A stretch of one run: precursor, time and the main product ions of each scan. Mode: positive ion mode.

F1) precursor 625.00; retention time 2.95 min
ProductMz	279.1710	273.0950	146.0966	84.9598	280.1716	393.2466	281.1489	391.1572	279.0937	120.0813	215.0533	201.0469	407.1906	158.0964	233.1650	451.2143	335.1681	389.1052	134.0969	138.0558	91.0548	146.0623
Intensity	100	39	28	22	21	19	16	16	15	15	15	15	15	13	13	11	11	11	11	10	10	10

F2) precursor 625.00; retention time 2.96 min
ProductMz	279.1704	273.0940	146.0962	84.9598	280.1718	393.2461	281.1477	279.0935	120.0807	201.0475	134.0970	215.0527	233.1652	407.1892	391.1567	91.0547	451.2144	112.1121	335.1678	389.1053	158.0967	152.0694
Intensity	100	38	31	24	21	19	18	17	17	16	15	15	15	14	13	12	12	11	10	10	10	10

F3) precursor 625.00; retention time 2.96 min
ProductMz	279.1704	273.0946	146.0964	84.9596	280.1703	120.0808	281.1483	279.0940	393.2458	201.0468	215.0525	233.1651	407.1899	134.0958	451.2156	138.0548	146.0621	389.1058	112.1119	335.1675	391.1577	91.0541
Intensity	100	34	31	23	22	17	17	17	16	16	15	14	13	13	11	11	10	10	10	9	9	8

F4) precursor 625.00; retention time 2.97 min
ProductMz	279.1707	273.0946	146.0969	84.9602	280.1708	120.0811	281.1475	279.0944	393.2467	233.1652	215.0528	201.0465	134.0966	407.1889	451.2142	91.0545	138.0551	389.1062	146.0624	174.1492	192.1026	112.1126
Intensity	100	34	31	24	22	19	18	17	16	15	14	14	14	13	11	10	10	10	10	10	9	9

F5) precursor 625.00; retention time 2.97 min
ProductMz	279.1704	146.0963	273.0949	281.1478	84.9599	280.1731	120.0814	279.0937	233.1655	393.2471	201.0466	138.0551	215.0525	407.1894	451.2140	134.0970	389.1057	146.0616	91.0548	366.1992	129.0693	192.1018
Intensity	100	30	27	21	21	18	18	17	17	16	14	13	12	12	11	11	11	10	9	9	9	9

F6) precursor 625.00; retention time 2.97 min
ProductMz	279.1711	146.0967	281.1481	280.1721	84.9602	120.0807	273.0948	279.0943	233.1652	393.2476	201.0473	138.0553	389.1064	366.1997	407.1895	451.2156	192.1027	114.0916	146.0618	174.1495	129.0702	215.0529
Intensity	100	31	24	21	19	17	17	16	16	15	15	13	12	11	11	11	10	9	9	9	9	9

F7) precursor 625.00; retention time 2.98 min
ProductMz	279.1704	281.1483	146.0965	280.1721	120.0808	233.1650	84.9598	393.2470	138.0555	279.0946	273.0948	201.0476	389.1058	451.2153	366.2002	114.0918	146.0619	407.1890	129.0695	112.1126	192.1014	91.0541
Intensity	100	33	31	20	16	15	15	15	14	14	13	12	11	11	11	11	11	10	9	9	8	8

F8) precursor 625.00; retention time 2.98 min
ProductMz	279.1708	281.1481	146.0965	120.0814	280.1721	84.9598	233.1651	138.0553	279.0935	389.1064	201.0476	114.0922	393.2470	146.0630	451.2150	273.0949	366.2004	319.1375	112.1122	407.1886	192.1010	174.1484
Intensity	100	37	29	18	18	17	15	15	15	13	13	13	12	11	10	10	10	9	9	9	8	8

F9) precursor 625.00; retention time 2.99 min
ProductMz	279.1709	281.1477	146.0964	280.1723	120.0812	233.1657	84.9596	279.0942	138.0549	393.2471	389.1064	114.0918	451.2144	146.0629	201.0467	407.1873	319.1361	366.2006	112.1125	455.1532	192.1014	273.0954
Intensity	100	34	28	19	16	15	14	14	14	14	13	12	11	11	11	10	10	9	9	9	9	8

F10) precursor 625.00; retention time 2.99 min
ProductMz	279.1705	146.0968	281.1480	280.1721	84.9603	233.1655	393.2466	120.0807	138.0553	451.2140	389.1060	146.0621	279.0930	201.0465	455.1526	319.1375	112.1125	273.0956	407.1887	366.1999	114.0920	129.0702
Intensity	100	30	28	22	16	15	15	14	14	13	13	12	12	11	11	10	9	9	9	9	8	8

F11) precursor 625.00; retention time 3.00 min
ProductMz	279.1708	146.0967	280.1728	281.1481	120.0808	84.9602	393.2473	233.1654	146.0626	389.1051	279.0943	201.0467	138.0559	451.2152	319.1368	455.1530	112.1127	305.1565	192.1019	366.2010	91.0548	407.1890
Intensity	100	31	21	18	16	15	15	15	14	13	13	11	11	11	11	10	10	10	9	9	9	9

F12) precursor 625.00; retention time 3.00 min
ProductMz	279.1711	146.0965	280.1729	120.0810	393.2470	84.9600	233.1648	146.0630	201.0477	389.1065	279.0937	319.1364	451.2155	455.1525	305.1558	281.1483	138.0553	174.1489	112.1129	91.0547	407.1887	129.0696
Intensity	100	29	20	15	15	13	13	13	12	12	12	12	12	11	10	10	9	8	8	8	7	7

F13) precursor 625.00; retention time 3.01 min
ProductMz	279.1708	146.0967	280.1729	393.2467	120.0813	233.1656	319.1366	146.0630	279.0941	455.1523	84.9601	305.1567	451.2150	389.1057	201.0466	138.0554	91.0542	112.1124	407.1888	129.0692	174.1487	273.0937
Intensity	100	31	19	17	17	16	14	14	14	14	14	13	12	11	11	9	9	9	8	8	8	8

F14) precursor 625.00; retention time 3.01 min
ProductMz	279.1710	146.0968	280.1727	393.2465	305.1573	319.1372	233.1658	455.1525	120.0808	84.9601	279.0942	146.0623	451.2146	201.0471	389.1049	192.1025	138.0565	112.1128	91.0544	174.0915	174.1482	98.0971
Intensity	100	30	21	18	16	16	16	15	14	13	13	13	12	12	11	9	8	8	8	8	7	7

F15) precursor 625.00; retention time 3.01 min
ProductMz	279.1713	146.0964	280.1728	393.2470	305.1576	319.1366	120.0809	455.1529	84.9602	233.1656	451.2149	279.0934	201.0470	146.0619	389.1065	192.1023	174.1494	91.0547	112.1126	129.0700	465.1945	134.0965
Intensity	100	27	20	18	18	15	15	15	14	13	13	12	10	10	9	9	8	8	8	7	7	7

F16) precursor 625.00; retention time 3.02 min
ProductMz	279.1707	146.0967	305.1574	393.2473	280.1721	319.1365	233.1650	120.0808	455.1522	84.9600	451.2145	146.0630	389.1057	279.0942	192.1021	134.0965	201.0466	112.1127	129.0688	465.1957	138.0553	174.1492
Intensity	100	32	22	21	20	17	16	16	15	13	12	12	11	11	9	9	9	8	8	7	7	7

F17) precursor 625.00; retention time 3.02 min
ProductMz	279.1708	146.0964	305.1574	280.1711	393.2469	319.1374	120.0810	455.1527	233.1650	451.2153	146.0627	84.9598	279.0940	389.1059	134.0969	201.0470	138.0549	192.1024	129.0693	112.1123	174.1493	465.1960
Intensity	100	30	28	22	20	17	16	16	15	14	13	12	11	10	9	9	9	9	8	8	8	7

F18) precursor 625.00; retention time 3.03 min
ProductMz	279.1710	305.1576	146.0966	280.1720	393.2469	319.1369	455.1528	120.0811	233.1649	279.0941	146.0628	451.2148	138.0556	84.9600	201.0472	389.1051	192.1030	134.0970	112.1118	129.0698	91.0543	174.0910
Intensity	100	31	30	20	19	16	16	15	15	12	12	12	10	10	10	10	8	8	7	7	6	6

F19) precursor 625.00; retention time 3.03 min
ProductMz	279.1710	305.1574	146.0964	455.1521	280.1725	393.2468	233.1650	319.1363	120.0809	146.0628	451.2144	138.0554	84.9601	279.0943	130.0506	389.1060	192.1026	201.0466	129.0696	112.1123	100.1123	174.0912
Intensity	100	36	26	20	20	19	14	14	14	13	11	11	10	10	9	9	9	9	7	6	6	6

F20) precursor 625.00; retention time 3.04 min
ProductMz	279.1707	305.1574	146.0966	455.1522	280.1727	393.2472	233.1651	319.1369	120.0812	130.0505	146.0625	451.2161	138.0556	279.0945	84.9599	389.1060	192.1020	201.0476	129.0694	100.1121	84.0445	174.0907
Intensity	100	42	29	26	19	19	16	15	15	13	13	11	10	10	9	9	8	8	8	7	6	6

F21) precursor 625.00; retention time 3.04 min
ProductMz	279.1705	305.1572	146.0963	455.1523	280.1729	393.2466	130.0504	233.1652	120.0809	319.1366	146.0625	451.2160	84.9602	84.0448	192.1023	212.1291	100.1127	138.0557	279.0937	389.1056	129.0692	201.0469
Intensity	100	49	30	30	19	18	16	16	15	15	14	11	9	9	9	8	8	8	8	8	7	6

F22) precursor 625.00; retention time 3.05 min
ProductMz	279.1704	305.1570	146.0965	455.1528	280.1734	130.0504	393.2477	319.1361	233.1649	120.0811	84.0446	146.0623	451.2144	100.1121	192.1017	212.1288	84.9603	201.0477	306.1614	129.0699	279.0939	389.1060
Intensity	100	57	28	26	19	19	18	15	15	15	11	11	10	10	9	9	8	8	7	7	7	7

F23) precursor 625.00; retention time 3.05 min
ProductMz	279.1708	305.1573	146.0963	130.0506	280.1732	455.1522	393.2467	319.1367	233.1651	120.0807	84.0446	451.2154	212.1286	100.1126	192.1021	146.0618	279.0944	106.0664	306.1619	84.9598	201.0470	174.0909
Intensity	100	66	29	22	18	17	16	16	15	14	11	11	11	10	9	9	8	8	8	7	7	6

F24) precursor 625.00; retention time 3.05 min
ProductMz	279.1703	305.1571	146.0967	130.0506	280.1734	233.1653	319.1365	393.2468	120.0807	84.0447	100.1124	451.2142	212.1284	455.1523	306.1616	192.1022	84.9601	146.0618	279.0932	106.0651	129.0697	201.0466
Intensity	100	72	29	22	18	16	15	14	14	14	12	11	11	9	9	8	8	7	7	7	7	6

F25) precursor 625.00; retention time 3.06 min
ProductMz	279.1706	305.1572	146.0964	130.0505	280.1735	233.1650	120.0806	393.2467	319.1361	84.0447	100.1125	212.1286	451.2148	306.1621	192.1019	84.9601	106.0655	129.0696	279.0940	201.0466	146.0616	174.0909
Intensity	100	74	29	20	18	16	13	13	12	12	11	10	10	10	8	7	7	7	6	6	6	6

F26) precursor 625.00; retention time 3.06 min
ProductMz	279.1705	305.1573	146.0965	280.1732	130.0507	233.1650	120.0810	84.0447	393.2462	100.1123	192.1021	319.1365	306.1613	451.2151	212.1283	129.0692	84.9597	174.0909	279.0935	146.0609	106.0654	118.0648
Intensity	100	69	28	18	17	16	14	10	10	9	9	9	9	9	9	7	6	6	5	5	5	5

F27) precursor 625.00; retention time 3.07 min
ProductMz	279.1706	305.1574	146.0964	280.1738	233.1651	130.0505	120.0809	192.1017	393.2470	84.0450	306.1608	100.1125	451.2158	319.1367	212.1288	129.0696	174.0910	118.0651	146.0612	279.0940	106.0656	84.9601
Intensity	100	59	28	18	17	14	13	8	8	8	7	7	7	7	7	7	5	5	5	4	4	4

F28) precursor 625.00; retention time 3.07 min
ProductMz	279.1705	305.1571	146.0967	280.1735	233.1651	120.0808	130.0505	192.1018	129.0700	306.1609	84.0447	393.2469	174.0911	100.1122	212.1291	451.2151	118.0652	146.0605	319.1363
Intensity	100	49	29	19	15	13	10	8	6	6	6	6	6	5	5	5	5	5	4

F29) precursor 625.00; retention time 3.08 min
ProductMz	279.1707	305.1573	146.0967	280.1739	233.1652	120.0811	130.0508	192.1019	129.0697	174.0916	84.0449	306.1612	100.1123	118.0656	393.2471	146.0610	212.1285	451.2151
Intensity	100	41	29	19	17	14	9	8	7	5	5	5	5	5	5	5	4	4

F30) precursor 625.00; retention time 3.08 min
ProductMz	279.1703	305.1568	146.0964	280.1732	233.1649	120.0805	130.0504	192.1018	129.0694	84.0445	174.0907	306.1605	100.1121	118.0652	146.0607	212.1278	393.2465
Intensity	100	41	29	19	17	13	10	9	7	6	6	5	5	5	5	5	5

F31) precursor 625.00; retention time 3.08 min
ProductMz	279.1708	305.1573	146.0967	280.1737	233.1649	130.0505	120.0809	192.1019	84.0444	212.1286	100.1126	306.1617	129.0693	393.2475	174.0909	118.0655	146.0608	451.2150
Intensity	100	47	28	18	16	14	14	8	8	7	7	6	6	5	5	5	5	5

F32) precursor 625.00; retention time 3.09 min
ProductMz	279.1704	305.1571	146.0965	130.0504	280.1736	233.1649	120.0807	84.0446	212.1285	100.1123	306.1612	192.1019	393.2465	129.0691	106.0658	451.2135	319.1365	174.0916	229.1543	146.0611	118.0655	77.0391
Intensity	100	63	27	21	17	16	14	12	10	10	8	8	7	6	6	6	5	5	5	5	5	4

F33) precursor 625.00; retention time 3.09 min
ProductMz	305.1573	279.1707	130.0503	146.0966	84.0448	280.1735	212.1284	120.0806	100.1125	233.1651	306.1615	393.2468	106.0653	319.1372	451.2148	192.1024	229.1542	77.0388	129.0696	279.0938	146.0615	174.0911
Intensity	100	96	33	28	19	17	17	16	15	14	13	12	10	10	9	7	7	7	6	6	6	5

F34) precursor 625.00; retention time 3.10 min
ProductMz	305.1570	279.1704	130.0503	84.0447	146.0963	306.1613	212.1284	100.1121	393.2462	120.0809	106.0652	280.1736	319.1363	451.2143	233.1647	77.0388	220.1326	229.1543	201.0468	279.0930	202.0440	84.9596
Intensity	100	47	26	14	14	13	13	13	12	12	10	9	9	8	7	7	6	6	5	5	5	5

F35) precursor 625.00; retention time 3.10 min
ProductMz	305.1571	279.1708	130.0505	306.1613	393.2457	120.0809	84.0446	212.1286	319.1364	106.0653	451.2135	100.1123	146.0960	220.1334	202.0435	77.0385	84.9603	495.2350	238.1449	79.0544	201.0467	280.1736
Intensity	100	22	17	13	12	10	10	9	9	8	8	8	7	6	6	5	5	5	5	4	4	4

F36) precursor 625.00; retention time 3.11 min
ProductMz	305.1572	393.2460	306.1609	279.1706	319.1366	120.0808	130.0501	451.2144	220.1336	202.0442	106.0655	279.0938	84.0444	212.1282	100.1124	84.9603	495.2345	77.0391	201.0478	238.1441	146.0961
Intensity	100	13	13	9	9	9	9	9	7	7	5	5	5	5	5	5	5	5	5	4	4

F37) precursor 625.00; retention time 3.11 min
ProductMz	305.1573	393.2467	306.1610	319.1371	451.2153	120.0811	202.0440	220.1337	238.1442	130.0504	84.9599
Intensity	100	13	13	9	8	8	7	6	5	5	4

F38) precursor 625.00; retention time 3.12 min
ProductMz	305.1573	393.2466	306.1614	319.1363	451.2138	120.0808	202.0437	220.1342	238.1442	84.9601	175.0332
Intensity	100	14	13	9	8	7	7	6	4	4	4

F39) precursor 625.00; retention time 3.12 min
ProductMz	305.1571	393.2465	306.1611	319.1360	120.0811	451.2148	202.0438	220.1337	238.1438	279.0934	175.0328	138.0636	84.9601
Intensity	100	15	13	12	7	7	7	6	5	5	4	4	4

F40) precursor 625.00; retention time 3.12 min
ProductMz	305.1573	319.1368	393.2469	306.1612	120.0810	451.2153	202.0440	220.1339	238.1446	261.1307	279.0937	175.0331
Intensity	100	18	17	13	8	7	6	6	5	5	4	4

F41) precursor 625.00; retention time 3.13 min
ProductMz	305.1568	319.1362	393.2460	306.1610	120.0804	451.2147	220.1328	261.1303	238.1436	202.0436
Intensity	100	21	16	13	8	7	6	6	6	4

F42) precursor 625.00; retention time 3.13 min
ProductMz	305.1573	393.2468	319.1366	306.1613	120.0809	220.1331	238.1444	451.2149	261.1309
Intensity	100	18	17	13	9	6	6	6	5

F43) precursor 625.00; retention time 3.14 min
ProductMz	305.1576	393.2469	306.1613	319.1366	120.0810	220.1337	238.1444
Intensity	100	18	13	9	6	5	4

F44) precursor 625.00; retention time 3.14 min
ProductMz	305.1576	393.2470	306.1612	120.0811
Intensity	100	18	14	5

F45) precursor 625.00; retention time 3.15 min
ProductMz	305.1577	393.2473	306.1612	305.3344
Intensity	100	18	14	4

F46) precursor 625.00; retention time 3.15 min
ProductMz	305.1577	393.2471	306.1614
Intensity	100	19	14

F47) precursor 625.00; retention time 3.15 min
ProductMz	305.1574	393.2473	306.1616	451.2144	394.2509
Intensity	100	23	13	5	4

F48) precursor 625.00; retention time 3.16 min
ProductMz	305.1573	393.2471	306.1614	451.2145	394.2494	138.0656	84.9597	279.0937	201.0471	120.0814
Intensity	100	44	12	8	8	6	6	5	4	4

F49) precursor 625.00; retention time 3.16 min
ProductMz	393.2472	305.1573	394.2502	451.2148	306.1611	279.0930	84.9599	112.1127	201.0471	495.2407	138.0658	120.0814	91.0550	379.1942	425.1435	174.1482	101.0599	150.0767	152.0700	114.0903	195.0867	134.0973
Intensity	100	84	19	13	11	9	8	7	7	7	7	7	6	5	5	5	5	4	4	4	4	4

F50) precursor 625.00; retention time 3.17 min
ProductMz	393.2469	305.1573	394.2502	451.2141	84.9600	279.0934	112.1122	201.0467	120.0808	495.2386	114.0921	379.1932	425.1420	91.0543	465.1960	306.1627	227.1751
Intensity	100	29	21	10	8	8	7	7	5	5	5	5	5	5	4	4	4

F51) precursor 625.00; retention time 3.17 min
ProductMz	393.2473	394.2502	451.2158	305.1576	279.0941	84.9600	201.0472	112.1124	495.2400	379.1949	425.1428	114.0920	91.0550	120.0809
Intensity	100	20	12	12	8	7	7	7	6	6	6	6	5	5

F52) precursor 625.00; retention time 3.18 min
ProductMz	393.2471	394.2497	451.2151	84.9601	112.1128	279.0940	201.0477	495.2410	305.1573	425.1416	379.1923	91.0547	120.0812	114.0912	174.1483	358.2700	134.0968	101.0607	509.2206	465.1942	227.1772	228.1604
Intensity	100	20	14	10	10	10	9	8	8	8	8	7	7	6	6	5	5	5	5	5	5	4

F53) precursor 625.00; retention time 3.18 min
ProductMz	393.2467	451.2155	394.2486	84.9596	112.1123	279.0940	425.1418	379.1928	201.0464	495.2401	91.0538	120.0809	114.0918	174.1496	380.2106	134.0968	358.2709	509.2225	465.1952	228.1600	98.0966	392.2168
Intensity	100	19	18	17	14	13	13	13	13	12	10	10	10	9	9	8	8	8	7	7	7	7

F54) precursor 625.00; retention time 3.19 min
ProductMz	393.2469	451.2146	84.9604	279.0938	425.1430	379.1944	495.2401	201.0468	112.1125	394.2506	91.0548	380.2134	120.0813	174.1498	114.0920	358.2707	134.0971	509.2216	392.2151	160.1126	112.0406	115.0543
Intensity	100	28	27	25	25	25	21	20	19	18	17	16	15	14	12	12	12	12	11	11	10	10

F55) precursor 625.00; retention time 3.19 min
ProductMz	393.2464	425.1426	451.2155	279.0939	84.9598	379.1932	201.0471	495.2394	112.1123	91.0547	120.0809	380.2133	509.2198	174.1486	114.0921	134.0970	394.2505	146.0976	98.0971	392.2152	465.1953	115.0545
Intensity	100	57	45	45	43	42	40	35	31	31	26	26	25	23	21	20	19	19	19	19	19	19

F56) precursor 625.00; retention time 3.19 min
ProductMz	425.1420	393.2469	84.9600	451.2150	279.0942	201.0473	495.2397	379.1931	380.2133	120.0815	91.0544	112.1123	134.0967	509.2206	392.2156	174.1487	98.0970	146.0970	160.1121	379.1011	465.1949	144.1022
Intensity	100	83	65	62	59	52	48	46	40	40	40	36	36	35	32	31	28	25	25	25	25	24

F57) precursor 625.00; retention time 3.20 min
ProductMz	425.1424	279.0939	84.9601	451.2138	393.2459	495.2403	379.1942	201.0467	91.0542	380.2114	112.1126	120.0808	174.1489	379.0996	509.2212	392.2153	134.0969	146.0976	115.0541	465.1951	124.0404	98.0964
Intensity	100	46	43	39	38	37	34	34	31	30	28	27	25	25	24	23	21	20	19	19	18	18

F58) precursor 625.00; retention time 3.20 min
ProductMz	425.1418	84.9603	495.2419	451.2150	379.1000	279.0949	201.0470	393.2455	91.0547	379.1947	380.2119	112.1122	120.0812	392.2166	509.2203	174.1487	134.0963	275.1466	426.1456	115.0548	98.0967	112.0395
Intensity	100	46	37	36	36	35	33	32	31	31	29	28	26	24	23	23	21	19	19	18	17	16

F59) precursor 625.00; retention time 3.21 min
ProductMz	425.1419	84.9604	495.2428	379.0999	279.0945	451.2143	201.0474	393.2464	380.2152	379.1938	112.1119	91.0545	120.0816	392.2154	134.0966	509.2197	174.1486	358.2713	275.1469	426.1449	389.1781	115.0543
Intensity	100	43	42	42	40	39	35	33	32	32	31	29	28	25	24	24	24	20	20	18	18	17

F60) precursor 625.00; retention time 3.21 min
ProductMz	425.1424	495.2416	279.0938	201.0480	380.2136	451.2161	84.9599	393.2464	379.1015	91.0543	112.1120	379.1939	134.0974	509.2220	392.2154	120.0815	174.1493	358.2692	98.0967	275.1469	389.1772	511.1436
Intensity	100	58	57	54	53	52	50	48	48	43	42	42	42	35	34	33	32	29	27	26	25	24

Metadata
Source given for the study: cover crops
Method: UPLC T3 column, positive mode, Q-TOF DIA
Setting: hydroponic
Material: root exudate
Project: CoverCrop RootExudates LCMS/MS DIA
MassIVE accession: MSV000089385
